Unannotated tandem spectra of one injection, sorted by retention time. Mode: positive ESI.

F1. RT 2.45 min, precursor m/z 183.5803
89.0612:151 97.9691:274 100.9917:145 104.0323:173 106.0028:173 113.9624:268 118.9454:134 118.9987:140 123.0041:151 126.0459:212 131.9750:134 136.9322:123 139.0538:977 139.0770:112 141.9584:441 145.0193:128 154.9025:195 157.0188:140 159.9709:396 160.0113:95 161.0135:134 161.0637:999 163.0283:798 181.0390:167 181.1367:140

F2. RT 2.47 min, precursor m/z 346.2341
89.0599:431 133.0857:446 134.0885:30 177.1123:201 178.1148:23 221.1376:46 239.1481:41 283.1749:34 327.2009:999 328.2050:290 329.2067:64 344.2282:49

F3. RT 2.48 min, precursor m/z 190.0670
100.9888:36 112.0225:53 113.0368:35 126.0444:34 138.9868:38 139.0523:113 143.0732:43 146.0844:25 146.9643:45 148.0608:61 158.0621:41 161.0636:308 162.0704:45 162.9187:36 167.9776:36 177.0417:35 190.0681:999

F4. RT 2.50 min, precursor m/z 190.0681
105.9630:72 113.0349:105 126.0463:72 134.0357:62 139.0456:134 145.0011:46 145.0181:67 156.9567:56 161.0653:628 167.9754:46 190.0644:999

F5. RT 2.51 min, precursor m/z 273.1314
147.1144:59 176.9002:42 179.0812:44 196.9828:74 197.0470:44 215.1355:66 223.0336:81 229.0660:61 231.1323:74 232.9722:56 250.8640:42 251.0909:44 254.1699:56 255.0719:86 273.1302:999

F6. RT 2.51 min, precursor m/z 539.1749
178.1221:47 181.0160:42 205.8221:39 219.0158:55 219.9317:40 254.9151:47 258.0854:45 316.1053:45 320.0605:49 359.9099:36 361.0144:39 363.0523:37 367.9902:37 369.1386:37 376.9742:49 378.0046:39 381.7542:40 391.1902:53 414.1923:52 419.2293:147 438.2411:58 440.0291:40 449.1767:40 451.0912:37 461.2504:39 500.8211:39 537.2645:92 539.1723:999

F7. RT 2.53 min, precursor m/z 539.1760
143.0544:50 149.1017:52 193.0725:50 228.9155:45 257.0934:50 322.3886:43 325.1155:55 374.9042:42 377.1542:48 379.1900:42 385.1475:52 389.0941:38 389.1391:55 390.9914:40 398.7879:38 402.7763:38 419.2234:79 421.9812:45 438.0472:60 441.7637:85 448.7990:85 456.2061:48 460.8987:47 465.2318:38 473.1594:48 491.0826:38 537.6406:50 539.1745:999

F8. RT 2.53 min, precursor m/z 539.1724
89.0612:43 155.0736:42 177.1068:42 195.0584:39 227.9859:32 234.0733:30 260.1471:33 315.0388:40 320.0849:30 323.0590:36 326.1318:32 329.1911:43 343.1020:39 345.2095:30 355.0818:42 355.2289:30 365.1029:32 384.0940:37 397.0353:30 398.0021:46 398.0917:42 419.2185:37 432.9867:33 437.2402:39 471.1767:35 486.1691:58 499.2223:40 539.1736:999

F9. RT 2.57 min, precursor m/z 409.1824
243.0180:22 267.1027:21 271.0645:21 272.0140:22 311.3279:33 317.1318:28 319.1309:20 328.0371:25 339.2236:34 355.3043:22 371.0328:22 407.1888:994 409.1824:999

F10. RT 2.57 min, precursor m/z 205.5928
93.0556:104 100.9922:79 109.1045:79 112.9886:82 118.9988:79 121.0073:88 122.0823:101 124.9909:85 126.0438:79 127.0448:73 127.1654:52 137.0141:113 139.0535:417 143.0036:58 145.0172:70 147.0476:219 148.0553:277 161.0658:999 161.1210:70 163.0264:198 174.0726:101 181.0836:88 183.0774:737 189.0435:216 190.0707:88 196.0909:94 198.9953:85

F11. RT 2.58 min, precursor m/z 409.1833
349.1834:118 407.1888:999 409.1846:259

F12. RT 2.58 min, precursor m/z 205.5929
87.0423:49 89.0563:69 95.0490:45 100.9914:82 114.9929:57 119.0005:94 124.9918:57 126.0441:67 135.0480:69 137.0120:57 139.0526:298 145.0168:108 148.0557:63 149.1349:49 152.0372:61 156.0130:47 159.0337:55 161.0217:76 161.0664:525 163.0274:137 163.0641:55 181.0364:90 182.0748:71 183.0784:999 184.0764:53 188.9334:59 189.0440:215 196.0848:71

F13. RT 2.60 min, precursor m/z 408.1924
349.1830:504 350.1864:55 408.1908:999

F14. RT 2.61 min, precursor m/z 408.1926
349.1842:610 350.1868:113 351.1888:31 408.1926:999

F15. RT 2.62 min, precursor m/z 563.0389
156.0103:76 167.0701:28 242.8797:37 271.0343:41 281.0472:32 293.0152:999 293.1767:31 294.0184:161 295.0135:71 296.0091:39 308.9862:25 311.0246:53 312.0197:35 334.0429:28 344.9984:38 363.0057:45 401.0443:27 404.4658:26 404.9803:25 411.0392:29 431.7357:28 434.1070:37 443.1098:26 481.2621:192 482.2551:34 489.0363:31 495.5994:28 504.9813:34

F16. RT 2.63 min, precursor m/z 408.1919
149.1325:19 349.1826:458 350.1842:88 408.1926:999

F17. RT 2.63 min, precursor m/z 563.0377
134.0564:34 156.0118:106 164.0723:33 208.1087:38 256.1219:31 277.8138:48 285.0578:31 293.0134:999 293.0849:67 293.1775:38 294.0035:84 294.0278:68 295.0094:97 311.0255:31 345.9843:33 353.0646:38 359.0666:48 379.1343:40 383.2293:38 393.2154:34 420.1345:39 423.0443:47 461.0918:68 473.1712:36 481.1971:52 481.2596:268 482.2612:43 561.1088:38

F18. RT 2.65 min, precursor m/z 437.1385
93.0693:100 145.1034:67 159.0294:106 164.0276:67 177.0395:121 177.1713:100 232.0864:76 239.0855:70 293.0192:88 305.9464:67 310.1055:88 314.8397:76 319.8543:64 331.8954:58 350.1914:61 351.0715:73 358.8172:73 363.1574:61 375.1429:76 379.1334:133 380.1272:61 391.1515:73 399.1443:67 405.1058:76 415.2182:61 434.2230:145 435.2217:330 437.1395:999

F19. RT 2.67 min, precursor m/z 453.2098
117.0718:18 121.0249:13 164.9926:14 275.1183:17 280.9693:15 287.8663:12 298.9059:13 326.1873:14 359.2461:12 449.3647:14 451.2160:598 453.2101:999

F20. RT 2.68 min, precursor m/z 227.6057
126.0501:78 139.0517:130 145.0191:128 149.0118:71 154.9428:56 161.0628:188 163.0276:427 163.0643:50 172.0920:75 174.0702:57 179.0283:46 181.0374:122 183.0453:57 183.0775:764 183.1597:84 186.9097:48 189.0435:454 193.1152:46 196.0866:52 200.9682:56 204.0814:59 205.0911:999 206.0936:65 207.0530:455 209.2533:54 212.8952:71 223.0553:54 225.0625:115

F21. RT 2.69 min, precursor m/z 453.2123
393.2091:83 451.2160:999 453.2090:347

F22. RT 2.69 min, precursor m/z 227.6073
120.0437:44 123.1127:44 134.0374:51 137.0097:42 138.0473:39 139.0545:48 143.0005:118 145.0206:69 148.0585:66 160.0508:45 161.0637:496 162.0647:51 162.1275:61 163.0287:213 174.0738:179 177.0421:44 181.0426:76 183.0769:314 186.9561:48 188.8532:48 189.0434:203 193.0355:47 205.0352:88 205.0927:999 206.0941:47 207.0504:289 209.0554:50 226.0672:47

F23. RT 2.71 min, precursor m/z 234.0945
89.0582:51 108.0331:83 120.0276:53 142.0452:74 148.0584:71 149.0235:97 152.0497:92 155.0192:71 158.0596:62 159.0460:55 160.9542:64 161.0663:87 167.0262:53 168.0535:90 172.1174:58 174.0730:62 177.0542:92 178.9969:74 181.0342:51 182.0096:74 183.0858:161 186.9243:69 205.0946:253 206.0116:58 207.0519:51 225.0646:62 232.0688:69 234.0934:999

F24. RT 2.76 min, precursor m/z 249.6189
100.9901:87 118.9195:67 125.0429:103 126.0440:80 139.0510:151 145.0178:167 152.0573:90 160.8726:82 161.0662:760 163.0273:696 165.7945:67 174.0752:198 181.0395:82 183.0784:575 185.0754:82 189.0407:136 196.0859:280 205.0293:67 205.0902:722 206.1571:90 207.0528:596 208.0565:128 218.0998:103 221.0686:90 225.0681:105 226.9188:69 227.1060:999 233.0658:544

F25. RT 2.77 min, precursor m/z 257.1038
89.0613:139 97.0999:51 138.0320:127 147.0380:301 149.0334:74 158.1013:44 158.9265:44 162.9761:55 177.1123:51 179.0021:162 182.0587:90 193.0224:60 195.0385:65 197.1553:51 205.0115:92 207.0239:99 207.9551:42 212.0037:51 222.9176:51 227.0868:69 231.0365:118 239.1493:49 241.0292:67 248.0273:58 249.0392:130 253.0391:62 257.1026:999

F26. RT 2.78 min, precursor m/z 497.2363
437.2363:84 495.2410:999 497.2351:491

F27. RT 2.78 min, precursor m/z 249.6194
116.0321:55 117.0362:67 126.0425:108 133.0847:56 136.1794:98 139.0527:56 145.0131:120 148.0550:103 152.0591:103 161.0420:62 161.0657:339 163.0317:344 181.0392:226 183.0765:236 184.0799:80 189.0424:77 193.0659:60 205.0410:111 205.0908:549 205.1181:51 206.0991:55 207.0560:556 218.0987:58 225.0609:116 227.1046:999 228.0995:82 231.0519:50 233.0695:575

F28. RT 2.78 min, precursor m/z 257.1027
103.0752:89 133.0770:133 139.0527:179 141.0532:105 148.0363:99 160.0163:108 160.9904:142 161.0647:83 162.0668:108 168.1024:92 171.0322:74 176.9800:89 182.0585:244 183.0646:83 184.0796:105 196.0845:114 204.9903:71 206.0257:83 206.9568:71 209.1378:74 226.0842:130 235.0924:231 239.0948:83 239.1237:80 239.1629:111 243.0569:105 249.0413:114 257.1049:999

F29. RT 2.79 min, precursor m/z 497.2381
437.2359:117 438.2366:33 495.2415:999 497.2365:136

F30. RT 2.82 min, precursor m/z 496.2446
437.2348:445 438.2393:134 496.2468:999

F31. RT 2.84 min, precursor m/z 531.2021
88.0506:80 103.0373:57 105.0737:69 147.0677:57 187.1428:66 191.0955:69 269.1193:73 277.0900:115 281.1269:57 296.0629:87 321.0479:62 328.0966:73 374.3860:71 393.2033:62 439.2380:64 455.2306:80 458.1302:66 458.9350:78 465.2563:57 473.1935:410 485.1606:57 514.2114:82 527.2975:160 528.1987:64 528.2955:962 529.1465:57 529.2943:284 531.2032:999

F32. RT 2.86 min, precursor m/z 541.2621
117.0740:8 179.0315:8 210.1033:8 246.9609:9 265.0539:9 290.8847:9 294.0632:11 305.0438:10 341.8863:7 357.7299:9 360.1400:7 394.6892:8 396.1822:9 407.1849:8 412.2463:8 437.2322:13 439.2621:10 481.2622:17 491.0863:8 498.8860:8 509.5809:9 510.9248:16 520.7139:9 538.9998:10 539.1604:19 539.2728:354 539.4388:8 541.2622:999

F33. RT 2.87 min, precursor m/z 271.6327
117.0685:50 139.0516:297 145.0163:187 161.0675:220 163.0293:218 174.0732:89 183.0779:84 189.0442:294 196.0843:129 205.0941:172 206.1626:71 207.0558:274 210.0515:56 218.1007:210 227.1045:436 233.0711:289 234.0702:91 249.0843:58 249.1171:999 251.0824:429 251.8006:50 252.0812:125

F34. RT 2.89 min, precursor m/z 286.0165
89.0539:41 92.0493:192 108.0433:51 109.0487:29 120.0546:25 132.0129:22 148.0787:20 156.0111:999 156.9888:32 157.0153:52 158.0064:67 173.0173:25 186.1329:22 207.0546:22 211.0645:25 227.1074:30 240.8160:22 278.1112:22 284.1261:26 286.0197:59

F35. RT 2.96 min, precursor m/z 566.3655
87.0439:35 89.0601:297 133.0858:313 177.1120:126 221.1393:52 265.1650:23 547.3329:678 548.3362:149 549.3366:42 564.3588:999 566.3671:57

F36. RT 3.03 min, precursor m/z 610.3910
87.0438:34 89.0603:247 131.0709:20 133.0858:271 177.1127:98 221.1378:37 353.2190:21 591.3577:453 592.3621:128 593.3661:33 608.3850:999 610.3909:58

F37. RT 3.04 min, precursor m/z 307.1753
85.0472:79 87.0416:94 89.0607:999 90.0694:113 124.0789:91 133.0640:97 133.0855:396 144.0773:565 153.0048:85 160.9313:94 166.0890:427 177.1072:94 188.1041:248 190.1102:75 196.0854:85 203.0584:91 210.1132:69 219.0398:85 219.0812:119 221.1429:119 225.0907:69 247.1007:75 252.1297:113 261.0829:91 263.1140:170 265.1692:75 275.9721:75 284.0165:79

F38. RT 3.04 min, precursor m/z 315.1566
89.0597:95 131.0748:23 133.0845:45 144.0734:29 145.0178:43 161.0644:30 163.0269:60 166.0929:94 177.1079:20 181.0359:20 183.0775:53 184.9592:24 188.1053:24 189.0498:26 196.0876:38 207.0554:69 218.0999:49 227.1058:30 233.0675:42 240.1086:27 249.1165:50 251.0788:55 259.0865:29 271.1305:21 277.0976:45 293.1434:68 307.1696:25 315.1581:999

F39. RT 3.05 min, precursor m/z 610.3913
87.0434:26 89.0599:310 131.0710:30 133.0857:297 177.1122:132 221.1376:40 265.1618:21 591.3594:450 592.3631:131 593.3654:37 608.3849:999 610.3873:75

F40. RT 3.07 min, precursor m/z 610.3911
87.0437:39 89.0607:307 133.0861:355 134.0897:23 175.0979:24 177.1116:133 221.1362:31 309.1894:33 591.3594:501 592.3636:134 608.3855:999 610.3919:112

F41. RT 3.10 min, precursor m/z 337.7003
89.0597:999 109.1119:86 133.0849:280 144.0785:369 163.0278:127 166.0913:571 173.0782:103 177.1130:309 188.1025:597 189.0475:102 196.0852:146 207.0555:421 210.1160:562 211.0471:96 232.1280:262 233.0706:198 240.1130:180 249.1224:102 251.0850:269 254.1394:148 271.1306:105 277.0954:221 293.1421:82 303.1106:78 315.1596:303 315.6562:166 321.1244:221 329.1861:296

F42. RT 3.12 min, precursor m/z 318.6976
80.0545:184 87.0461:42 89.0591:991 90.0647:66 102.0679:177 111.0739:51 124.0798:728 131.0646:66 133.0855:999 134.0872:153 135.0981:54 146.0943:150 155.0976:163 159.1025:45 161.0108:47 164.1029:57 177.1137:615 178.1150:51 199.1343:64 200.1290:49 221.1390:113 241.1758:45 258.0897:47 265.1759:83 272.1294:52 274.0799:51 283.1710:64 297.1129:49

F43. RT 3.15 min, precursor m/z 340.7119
80.0549:165 87.0456:27 89.0597:999 90.0637:21 102.0679:312 107.0683:43 111.0736:56 120.0796:27 124.0816:217 131.0717:25 133.0855:934 134.0912:41 142.0912:36 146.0939:106 148.1652:24 155.1003:347 164.1030:66 168.1085:77 175.0900:20 177.1120:529 190.1208:36 199.1250:44 219.1220:23 221.1376:74

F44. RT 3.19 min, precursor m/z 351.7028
80.0561:131 87.0451:126 89.0603:999 122.0642:66 133.0858:496 144.0767:436 144.9823:58 153.0801:53 166.0910:565 173.0799:99 174.0282:53 175.0932:53 177.1088:303 178.1145:57 181.0645:53 187.0862:67 188.1009:351 195.0925:55 200.1285:58 203.0762:89 210.1138:170 221.1366:66 225.0933:53 247.9348:64 284.1800:57 297.1908:96 331.1874:57

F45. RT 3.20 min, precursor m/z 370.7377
80.0557:115 87.0463:174 89.0599:708 102.0689:81 124.0794:141 127.9164:54 133.0846:999 134.0878:105 146.0925:98 155.1002:360 164.1126:113 168.1080:52 177.0797:61 177.1116:484 188.0995:121 195.1232:79 198.2331:54 199.1255:211 221.1400:261 243.1471:81 318.1966:59 340.2061:66 344.3875:69 349.0059:115 349.1867:65 362.2260:161 362.7206:80 369.1791:284

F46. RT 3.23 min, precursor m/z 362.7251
80.0550:193 87.0443:26 89.0596:999 102.0679:137 107.0715:35 111.0701:40 124.0819:185 131.0725:26 133.0856:742 134.0910:34 142.0947:49 146.0934:89 155.0997:297 156.1011:21 164.1030:31 168.1097:25 177.1130:344 178.1135:21 195.1193:26 199.1278:87 221.1419:57 283.1707:29 308.0353:26

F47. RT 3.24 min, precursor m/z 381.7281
87.0463:80 89.0595:999 131.0667:61 133.0850:453 139.1160:56 144.0741:314 145.0208:49 156.1036:74 163.9099:52 164.1046:48 166.0872:193 177.1127:223 188.1036:344 195.0926:74 210.1156:143 232.1336:114 240.1181:61 249.1143:74 254.1483:66 271.0947:85 271.1411:74 276.1565:64 329.6934:69 359.9878:54 362.2282:98 370.7302:50 373.2227:235 373.7103:52

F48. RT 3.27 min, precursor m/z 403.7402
87.0427:117 89.0597:999 90.0643:83 133.0856:950 134.0920:182 144.0777:420 155.0988:129 166.0898:395 175.0953:85 177.1108:490 186.0766:62 188.1036:450 199.1259:146 207.0538:94 210.1167:365 221.1067:73 221.1373:301 232.1311:312 254.1410:133 261.1349:82 276.1591:123 298.6768:71 381.6987:64 384.2387:372 384.7368:117 395.2294:708 395.7350:214 396.7357:82

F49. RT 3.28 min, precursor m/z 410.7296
89.0590:548 95.0877:294 126.0908:294 133.0879:411 151.0690:676 159.0948:323 166.0901:617 168.0547:353 171.0908:313 173.1349:441 180.8896:392 188.1073:597 195.0927:646 200.0996:411 210.1155:333 232.1289:999 239.1176:313 254.1513:411 288.3174:303 293.1468:441 306.1492:294 306.1706:294 338.0920:294 386.4766:303 394.2299:500 402.2156:323 403.2209:303 409.1646:548

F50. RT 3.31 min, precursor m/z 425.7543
87.0453:78 89.0602:983 133.0854:999 134.0891:96 144.0780:367 166.0908:279 168.1087:53 175.0968:79 177.1130:273 188.1034:325 199.1258:165 207.0518:51 210.1182:295 221.1372:118 232.1296:315 243.1550:106 251.0839:71 254.1451:170 265.1621:58 276.1546:210 298.1773:65 327.1972:49 373.2159:55 406.2502:221 406.7465:83 414.7649:78 417.2405:543 417.7419:284

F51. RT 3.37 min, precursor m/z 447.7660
89.0589:999 103.0359:166 130.0796:89 133.0871:938 144.0771:421 147.0674:83 166.0916:639 177.1129:356 178.1159:107 188.1033:645 210.1169:93 221.1378:208 232.1278:275 233.0808:85 237.1362:95 254.1232:91 254.1489:174 276.1536:241 331.1872:83 417.2436:109 425.2241:101 428.2581:247 428.7668:156 436.7681:83 437.3392:99 439.2283:109 439.2587:402 439.7595:291

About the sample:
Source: Homo sapiens
Mass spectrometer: maXis impact HD
Method: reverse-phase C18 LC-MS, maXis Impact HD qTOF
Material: stool (fecal swab)
Extract: 90% ethanol-water
Title: American Gut Phase 1 - Metabolomics
